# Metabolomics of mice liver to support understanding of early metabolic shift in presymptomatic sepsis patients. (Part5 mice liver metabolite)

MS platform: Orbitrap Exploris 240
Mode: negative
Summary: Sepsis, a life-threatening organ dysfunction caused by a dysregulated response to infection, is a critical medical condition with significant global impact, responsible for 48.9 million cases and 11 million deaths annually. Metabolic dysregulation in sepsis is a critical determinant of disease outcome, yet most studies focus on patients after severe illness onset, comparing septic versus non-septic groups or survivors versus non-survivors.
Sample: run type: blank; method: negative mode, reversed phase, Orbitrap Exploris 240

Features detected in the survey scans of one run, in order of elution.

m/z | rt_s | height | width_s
130.940 | 691 | 2.8e4 | 5
493.819 | 691 | 2.7e4 | 6
756.740 | 691 | 2.7e4 | 8
582.881 | 691 | 2.5e4 | 6
188.888 | 692 | 4.4e4 | 61
748.725 | 692 | 2.9e4 | 16
384.874 | 693 | 4.4e4 | 52
403.849 | 693 | 4.1e4 | 13
304.916 | 693 | 3.9e4 | 5
131.944 | 693 | 3.9e4 | 12
452.923 | 693 | 3.8e4 | 3
306.924 | 693 | 3.5e4 | 7
678.796 | 693 | 3.2e4 | 9
348.839 | 693 | 3.1e4 | 22
86.947 | 693 | 3.0e4 | 23
117.000 | 693 | 2.7e4 | 8
271.228 | 693 | 6.2e4 | 5
257.920 | 693 | 4.4e4 | 7
342.854 | 693 | 4.3e4 | 138
518.831 | 693 | 3.8e4 | 13
507.876 | 693 | 3.4e4 | 93
321.872 | 693 | 3.3e4 | 24
261.881 | 693 | 2.9e4 | 10
234.932 | 693 | 2.8e4 | 12
500.784 | 693 | 2.7e4 | 7
754.740 | 694 | 5.4e4 | 17
147.939 | 694 | 3.9e4 | 26
166.994 | 695 | 3.9e4 | 10
189.940 | 695 | 2.9e4 | 16
306.908 | 695 | 3.7e4 | 21
157.863 | 695 | 3.5e4 | 19
464.163 | 695 | 3.3e4 | 9
527.808 | 695 | 3.0e4 | 17
330.827 | 695 | 2.3e4 | 5
276.896 | 696 | 3.2e4 | 12
532.788 | 696 | 3.0e4 | 5
418.846 | 696 | 3.0e4 | 13
178.904 | 696 | 3.0e4 | 9
248.922 | 696 | 2.9e4 | 19
209.919 | 696 | 2.7e4 | 7
235.827 | 697 | 4.6e4 | 11
489.826 | 697 | 4.5e4 | 69
230.905 | 697 | 4.5e4 | 14
294.880 | 697 | 4.4e4 | 16
259.872 | 697 | 3.9e4 | 5
654.806 | 697 | 3.9e4 | 15
222.841 | 697 | 3.6e4 | 4
199.894 | 697 | 3.2e4 | 5
414.851 | 697 | 3.6e4 | 15
128.871 | 697 | 3.4e4 | 14
556.720 | 697 | 3.4e4 | 27
131.935 | 697 | 2.7e4 | 5
293.179 | 697 | 2.2e4 | 14
102.933 | 698 | 7.5e4 | 5
616.769 | 698 | 3.9e4 | 8
384.873 | 698 | 3.9e4 | 4
130.984 | 698 | 3.8e4 | 36
155.897 | 698 | 3.7e4 | 43
654.720 | 698 | 3.1e4 | 16
142.929 | 698 | 3.0e4 | 7
324.908 | 698 | 2.8e4 | 7
346.864 | 699 | 4.8e4 | 107
669.749 | 699 | 4.0e4 | 57
466.795 | 699 | 3.4e4 | 7
483.792 | 699 | 3.4e4 | 10
237.959 | 699 | 3.2e4 | 11
525.771 | 699 | 3.0e4 | 13
460.213 | 699 | 2.3e4 | 4
146.884 | 699 | 3.9e4 | 15
611.717 | 699 | 3.5e4 | 44
673.706 | 699 | 2.9e4 | 5
167.924 | 699 | 2.8e4 | 16
463.890 | 700 | 3.9e4 | 21
288.936 | 700 | 3.7e4 | 7
159.887 | 700 | 3.4e4 | 5
204.974 | 700 | 3.3e4 | 6
147.939 | 700 | 3.0e4 | 4
597.790 | 700 | 2.7e4 | 9
454.135 | 700 | 2.7e4 | 16
188.888 | 701 | 4.3e4 | 10
172.894 | 701 | 3.8e4 | 4
860.678 | 701 | 3.6e4 | 9
575.975 | 701 | 2.6e4 | 5
417.849 | 701 | 3.9e4 | 19
318.798 | 701 | 3.6e4 | 6
214.880 | 701 | 3.5e4 | 24
186.114 | 701 | 3.1e4 | 7
493.819 | 701 | 2.6e4 | 5
174.961 | 701 | 2.4e4 | 7
260.981 | 701 | 2.4e4 | 6
793.691 | 702 | 4.2e4 | 85
290.890 | 702 | 4.0e4 | 22
350.857 | 702 | 3.7e4 | 11
214.926 | 702 | 3.3e4 | 12
344.864 | 702 | 3.2e4 | 10
184.890 | 702 | 3.7e4 | 46
308.864 | 702 | 3.3e4 | 7
147.935 | 702 | 3.2e4 | 10
385.164 | 702 | 2.9e4 | 5
257.920 | 703 | 4.7e4 | 5
